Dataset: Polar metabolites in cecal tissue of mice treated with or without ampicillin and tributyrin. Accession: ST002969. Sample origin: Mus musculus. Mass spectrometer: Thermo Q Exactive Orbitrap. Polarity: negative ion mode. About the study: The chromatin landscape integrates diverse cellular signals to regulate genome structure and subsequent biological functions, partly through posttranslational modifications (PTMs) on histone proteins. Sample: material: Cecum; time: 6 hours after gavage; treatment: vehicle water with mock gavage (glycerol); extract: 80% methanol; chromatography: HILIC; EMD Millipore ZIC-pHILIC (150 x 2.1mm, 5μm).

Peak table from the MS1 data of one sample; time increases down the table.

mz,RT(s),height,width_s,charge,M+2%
501.322,290,1.5e5,11,1,-
783.521,290,1.5e5,7,-,-
697.357,290,1.3e5,11,1,-
645.329,290,1.2e5,9,-,-
468.250,290,1.2e5,11,-,-
661.359,290,1.2e5,9,-,-
503.339,290,1.2e5,11,-,-
479.150,290,1.2e5,5,-,-
461.250,290,1.2e5,9,-,-
492.310,290,9.9e4,13,-,-
542.311,290,9.4e4,7,-,-
485.328,290,9.2e4,11,1,-
460.283,290,9.0e4,7,-,-
593.407,290,8.1e4,9,-,-
725.389,290,8.1e4,7,-,-
839.529,290,7.8e4,7,-,-
462.257,290,7.7e4,9,-,-
450.299,290,7.7e4,7,-,-
485.291,290,7.6e4,31,-,-
657.363,290,7.6e4,9,-,-
447.312,290,7.5e4,9,-,-
487.344,290,7.4e4,11,-,-
562.315,290,7.2e4,7,-,-
816.538,290,6.7e4,11,1,-
794.499,290,6.4e4,7,-,-
518.362,290,6.2e4,11,-,-
517.317,290,6.2e4,7,-,-
602.383,290,6.0e4,13,-,-
535.274,290,5.8e4,5,-,-
475.266,290,5.8e4,7,-,-
655.347,290,5.7e4,7,-,-
866.513,290,5.6e4,33,-,-
576.332,290,3.3e4,9,-,-
647.344,290,3.1e4,11,-,-
137.028,292,2.8e5,7,-,-
99.009,292,2.7e5,7,-,-
249.078,292,2.1e5,9,2,-
160.040,292,2.1e5,7,-,-
173.118,292,2.1e5,9,-,-
173.009,292,1.9e5,7,-,-
241.072,292,1.9e5,11,2,-
228.160,292,1.8e5,7,-,-
205.035,292,1.6e5,7,-,-
83.014,292,1.5e5,7,-,-
243.124,292,1.5e5,7,-,-
281.131,292,1.3e5,7,2,-
57.034,292,1.3e5,5,-,-
143.071,292,1.2e5,11,-,-
282.139,292,1.2e5,7,-,-
348.149,292,1.1e5,7,-,-
110.025,292,1.1e5,9,-,-
405.265,292,1.0e5,7,-,-
216.070,292,9.0e4,7,-,-
127.077,292,8.9e4,9,-,-
436.284,292,7.9e4,7,-,-
437.291,292,7.8e4,7,-,-
170.082,292,7.8e4,7,-,-
113.061,292,7.7e4,7,-,-
125.061,292,7.4e4,7,-,-
311.223,292,7.2e4,7,-,-
343.213,292,7.1e4,11,-,-
151.040,292,7.0e4,13,-,-
275.149,292,6.4e4,7,-,-
217.108,292,6.4e4,11,-,-
285.126,292,5.9e4,9,-,-
191.093,292,5.9e4,11,-,-
245.103,292,5.8e4,11,-,-
260.129,292,4.7e4,11,-,-
202.109,292,4.4e4,7,-,-
165.056,292,4.3e4,7,-,-
201.113,292,3.9e4,11,-,-
231.087,292,3.8e4,7,-,-
127.040,292,3.6e4,22,-,-
136.040,292,3.3e4,14,-,-
351.185,292,3.2e4,13,-,-
159.030,292,2.9e4,13,-,-
466.294,292,2.9e5,9,1,-
548.409,292,2.7e5,13,1,-
450.263,292,2.7e5,9,-,-
520.377,292,2.2e5,11,1,-
664.420,292,2.1e5,9,1,-
647.380,292,2.0e5,9,1,-
492.346,292,1.7e5,11,1,-
512.299,292,1.5e5,9,-,-
772.513,292,1.5e5,33,1,-
445.296,292,1.3e5,7,1,-
692.451,292,1.2e5,7,1,-
650.404,292,1.2e5,7,1,-
449.327,292,1.1e5,9,-,-
474.263,292,1.0e5,7,-,-
678.399,292,9.8e4,11,-,-
473.328,292,9.3e4,11,1,-
511.183,292,8.8e4,11,-,-
622.373,292,8.3e4,9,1,-
494.289,292,7.4e4,7,-,-
517.281,292,6.8e4,7,-,-
578.310,292,6.7e4,9,-,-
650.367,292,5.8e4,11,-,-
608.321,292,5.5e4,9,-,-
489.322,292,5.5e4,7,-,-
622.336,292,5.1e4,11,-,-
690.435,292,4.8e4,7,-,-
492.273,292,4.7e4,7,-,-
532.268,292,4.4e4,9,-,-
490.329,292,4.3e4,7,-,-
534.393,292,4.2e4,11,-,-
457.297,292,4.0e4,11,-,-
550.316,292,3.9e4,7,-,-
674.403,292,3.8e4,9,-,-
579.264,292,3.0e4,7,-,-
113.036,293,1.2e5,11,-,-
342.088,293,1.1e5,9,-,-
185.082,293,1.0e5,14,-,-
172.098,293,7.2e4,11,-,-
135.045,293,7.1e4,9,-,-
328.249,293,4.7e4,7,-,-
785.518,294,2.7e5,37,-,-
496.305,294,1.7e5,11,-,-
634.371,294,1.2e5,9,1,-
842.592,294,1.1e5,46,1,-
636.389,294,1.1e5,9,-,-
621.305,294,9.8e4,7,-,-
608.357,294,9.5e4,14,-,-
596.321,294,8.9e4,7,-,-
643.289,294,7.7e4,9,-,-
775.532,294,6.7e4,9,-,-
802.525,294,6.3e4,22,1,-
798.529,294,5.7e4,37,-,-
449.231,294,4.9e4,7,-,-
578.347,294,4.1e4,9,-,-
804.538,294,4.0e4,11,-,-
636.352,294,3.1e4,7,-,-
61.008,295,1.5e5,7,-,-
121.030,295,1.5e5,89,-,-
214.145,295,1.1e5,11,-,-
60.931,295,5.0e4,9,-,-
280.236,295,3.9e4,49,-,-
594.342,296,9.6e4,11,-,-
725.512,296,6.9e4,71,-,-
571.289,296,5.4e4,13,-,-
818.519,296,5.2e4,11,1,-
596.293,296,3.7e4,11,-,-
468.273,296,3.2e4,9,-,-
664.385,296,3.0e4,11,-,-
151.051,297,2.4e5,9,1,-
72.994,297,1.5e5,35,-,-
60.978,297,9.9e4,7,-,-
114.020,297,9.0e4,86,-,-
175.062,297,7.6e4,18,-,-
135.031,297,5.0e4,7,-,-
194.049,297,3.8e4,13,-,-
60.962,297,3.5e4,48,-,-
61.054,297,3.3e4,20,-,-
124.040,297,3.1e4,20,-,-
721.481,297,3.8e4,60,1,-
66.010,299,2.8e5,7,-,-
120.057,299,2.8e5,9,-,-
133.052,299,2.4e5,9,-,-
121.052,299,2.4e5,9,-,-
134.036,299,2.4e5,37,-,-
118.041,299,2.3e5,9,-,-
131.036,299,2.1e5,7,-,-
130.041,299,2.1e5,9,-,-
69.009,299,1.9e5,7,-,-
59.985,299,1.8e5,7,-,-
124.052,299,1.8e5,26,-,-
136.052,299,1.7e5,7,-,-
148.052,299,1.5e5,20,-,-
86.025,299,1.4e5,94,-,-
157.052,299,1.4e5,20,-,-
108.020,299,1.3e5,9,-,-
150.067,299,1.3e5,49,-,-
81.046,299,1.3e5,7,-,-
96.057,299,1.3e5,44,-,-
138.067,299,1.2e5,74,-,-
108.057,299,1.2e5,26,-,-
134.072,299,1.1e5,9,-,-
90.010,299,1.0e5,24,-,-
93.010,299,9.9e4,6,-,-
94.005,299,9.8e4,7,-,-
173.083,299,9.7e4,37,-,-
163.025,299,8.9e4,11,-,-
98.036,299,8.9e4,54,-,-
149.047,299,7.4e4,47,-,-
287.088,299,7.0e4,13,-,-
172.063,299,6.9e4,7,-,-
84.020,299,6.7e4,7,-,-
146.072,299,6.6e4,9,-,-
198.079,299,6.3e4,7,-,-
67.030,299,6.0e4,9,-,-
94.041,299,5.7e4,7,-,-
150.031,299,5.6e4,9,-,-
162.079,299,5.3e4,7,-,-
119.061,299,5.2e4,7,-,-
160.063,299,5.0e4,7,-,-
164.047,299,4.6e4,26,-,-
139.051,299,4.3e4,41,-,-
174.078,299,4.3e4,6,-,-
79.030,299,4.2e4,7,-,-
152.047,299,3.8e4,37,-,-
117.020,299,3.7e4,9,-,-
184.063,299,3.5e4,7,-,-
138.031,299,3.4e4,24,-,-
216.089,299,3.1e4,22,-,-
148.063,299,2.9e4,7,-,-
723.495,299,1.4e5,73,1,-
674.486,299,3.6e4,70,-,-
241.083,301,9.0e4,18,-,-
119.025,301,4.4e4,15,-,-
152.083,301,2.9e4,11,-,-
522.393,301,7.4e4,28,-,-
114.056,303,6.2e4,267,-,-
134.895,303,5.2e4,41,-,-
857.676,303,3.2e4,70,-,-
729.564,303,3.0e4,52,-,-
61.009,304,1.3e5,6,-,-
404.310,304,4.0e4,9,-,-
681.297,305,3.4e4,77,-,-
122.036,306,1.4e5,11,-,-
159.068,306,1.4e5,23,-,-
163.063,306,1.3e5,17,-,-
96.009,306,1.2e5,182,-,-
60.978,306,1.1e5,6,-,-
146.036,306,5.0e4,17,-,-
133.041,306,3.5e4,7,-,-
92.034,306,3.4e4,15,-,-
123.068,306,3.1e4,7,-,-
115.015,306,3.0e4,13,-,-
160.052,306,2.9e4,17,-,-
158.047,306,2.8e4,13,-,-
758.607,307,3.5e4,97,-,-
136.052,308,1.8e5,15,-,-
123.056,308,1.6e5,185,-,-
101.036,308,5.2e4,37,-,-
190.073,308,3.9e4,15,-,-
110.044,308,3.8e4,26,-,-
200.094,308,3.6e4,28,-,-
146.055,308,3.6e4,9,-,-
117.020,308,3.5e4,13,-,-
191.058,308,3.4e4,17,-,-
105.961,308,3.0e4,89,-,-
135.056,308,2.9e4,28,-,-
135.020,308,2.8e4,22,-,-
60.977,312,1.4e5,9,-,-
95.986,312,4.9e4,132,-,-
762.509,312,7.9e4,77,1,-
749.533,312,3.5e4,74,-,-
111.009,314,1.2e5,13,-,-
112.040,314,3.6e4,28,-,-
123.902,314,2.9e4,51,-,-
116.025,316,6.9e4,17,-,-
189.078,316,6.3e4,17,-,-
177.078,316,6.2e4,24,-,-
174.078,316,6.1e4,6,-,-
158.072,316,4.7e4,15,-,-
133.060,316,4.1e4,13,-,-
202.073,316,4.0e4,11,-,-
148.063,316,3.8e4,13,-,-
127.015,316,3.4e4,21,-,-
338.197,318,4.4e4,30,-,-
166.082,318,3.6e4,47,-,-
469.296,318,3.1e4,23,1,-
380.100,319,3.1e4,24,-,-
848.600,320,5.9e4,76,1,-
111.009,321,1.7e5,23,-,-
61.008,321,1.3e5,8,-,-
757.595,322,2.9e4,81,-,-
241.072,325,2.2e5,21,2,-
72.994,325,1.2e5,6,-,-
143.035,325,8.6e4,13,-,-
430.984,325,7.4e4,21,-,-
432.981,325,6.6e4,25,-,-
99.045,325,3.5e4,24,-,-
434.978,325,3.3e4,28,-,-
606.060,325,5.2e4,21,-,-
661.163,325,3.0e4,28,1,94
60.977,327,1.4e5,17,-,-
61.008,327,1.0e5,9,-,-
93.009,327,4.6e4,8,-,-
108.040,327,3.6e4,11,-,-
61.024,327,3.3e4,15,-,-
619.289,327,2.7e5,25,-,-
461.997,327,1.6e5,23,1,13
633.365,327,1.5e5,32,-,-
483.152,327,9.6e4,21,1,-
774.546,327,4.5e4,78,-,-
512.943,327,4.1e4,25,1,89
568.032,327,3.6e4,25,-,-
261.134,329,2.6e5,17,1,-
138.020,329,3.6e4,28,-,-
544.963,329,7.5e4,21,1,15
633.140,329,6.6e4,21,1,91
608.057,329,5.5e4,19,1,36
793.020,329,3.3e4,15,1,92
566.036,329,3.0e4,23,-,-
777.566,329,2.9e4,87,-,-
399.001,331,1.5e5,21,1,-
349.002,331,3.6e4,11,-,-
60.962,331,3.5e4,45,-,-
225.089,331,3.3e4,8,-,-
183.067,331,2.8e4,11,-,-
597.305,331,1.9e5,25,1,-
593.335,331,5.7e4,44,-,-
61.008,333,1.4e5,9,-,-
144.955,333,1.2e5,30,-,-
60.978,333,6.8e4,8,-,-
206.082,333,4.6e4,40,-,-
569.024,333,6.4e4,17,1,-
567.028,333,6.3e4,19,-,-
568.268,333,5.0e4,51,-,-
217.017,335,2.9e4,15,-,-
465.286,335,3.4e4,25,-,-
546.284,335,2.8e4,32,-,-
72.994,336,1.4e5,15,-,-
171.012,336,3.9e4,21,-,-
604.043,337,3.4e4,21,-,-
522.284,339,1.8e5,26,1,-
590.064,339,9.4e4,21,1,96
60.979,340,8.6e4,8,-,-
234.064,340,5.4e4,15,-,-
188.002,340,3.7e4,25,-,-
208.029,340,3.1e4,19,-,-
97.066,340,3.0e4,23,-,-
132.049,340,3.0e4,23,-,-
282.640,340,2.9e4,13,-,-
180.016,340,2.8e4,32,-,-
525.000,341,2.0e5,19,1,14
594.058,341,3.7e4,21,1,-
544.269,341,3.0e4,30,1,-
114.936,342,1.4e5,6,-,-
121.030,342,1.2e5,19,-,-
168.067,342,7.5e4,96,-,-
290.136,342,4.7e4,15,-,-
96.960,342,4.3e4,27,-,-
236.093,342,4.2e4,21,-,-
271.192,342,3.6e4,13,-,-
353.034,342,3.4e4,11,-,-
61.024,342,3.1e4,19,-,-
176.998,342,2.8e4,95,-,-
520.268,342,1.1e5,23,1,-
581.279,342,5.6e4,44,-,-
569.273,342,2.8e4,34,-,-
61.008,344,1.3e5,8,-,-
72.995,344,1.2e5,9,-,-
159.103,344,1.1e5,15,-,-
282.138,344,7.0e4,23,-,-
485.328,344,1.7e5,21,1,6
66.010,346,2.1e5,11,-,-
122.036,346,1.3e5,19,-,-
93.009,346,7.9e4,11,-,-
94.005,346,6.5e4,21,-,-
94.041,346,5.2e4,13,-,-
162.078,346,5.1e4,17,-,-
161.083,346,4.8e4,15,-,-
140.047,346,4.7e4,25,-,-
158.047,346,4.2e4,8,-,-
79.030,346,4.0e4,11,-,-
360.239,346,4.0e4,19,-,-
160.063,346,3.8e4,8,-,-
94.030,346,3.8e4,208,-,-
141.019,346,3.7e4,32,-,-
117.021,346,3.7e4,8,-,-
80.025,346,3.6e4,11,-,-
115.015,346,3.6e4,17,-,-
100.999,346,2.9e4,13,-,-
184.063,346,2.9e4,17,-,-
565.284,346,1.3e5,25,1,-
194.049,348,9.5e4,27,-,-
122.000,348,3.1e4,27,-,-
238.109,348,2.9e4,42,-,-
471.312,348,4.2e4,23,-,-
60.978,350,1.2e5,8,-,-
131.071,350,9.7e4,27,-,-
200.129,350,3.4e4,11,-,-
554.347,350,4.9e4,19,1,-
495.273,350,3.5e4,17,-,-
184.098,352,3.6e4,30,-,-
148.063,352,2.8e4,11,-,-
552.295,352,9.3e4,17,-,-
60.977,353,1.3e5,17,-,-
94.995,353,3.0e4,10,-,-
765.444,354,5.6e4,25,1,15
93.009,355,4.2e4,6,-,-
572.219,356,5.3e4,17,1,-
72.995,357,1.4e5,21,-,-
60.978,357,1.0e5,12,-,-
61.024,357,2.8e4,42,-,-
631.386,358,4.0e4,31,-,-
204.034,359,8.0e4,17,-,-
112.017,359,6.2e4,13,-,-
100.986,359,4.1e4,152,-,-
524.265,360,2.8e4,15,1,-
116.929,361,2.6e5,12,-,-
128.018,361,9.5e4,19,-,-
91.055,361,5.8e4,15,-,-
133.992,361,4.6e4,19,-,-
216.070,361,3.5e4,31,-,-
61.054,361,3.2e4,21,-,-
164.083,361,2.8e4,29,-,-
61.008,363,1.2e5,19,-,-
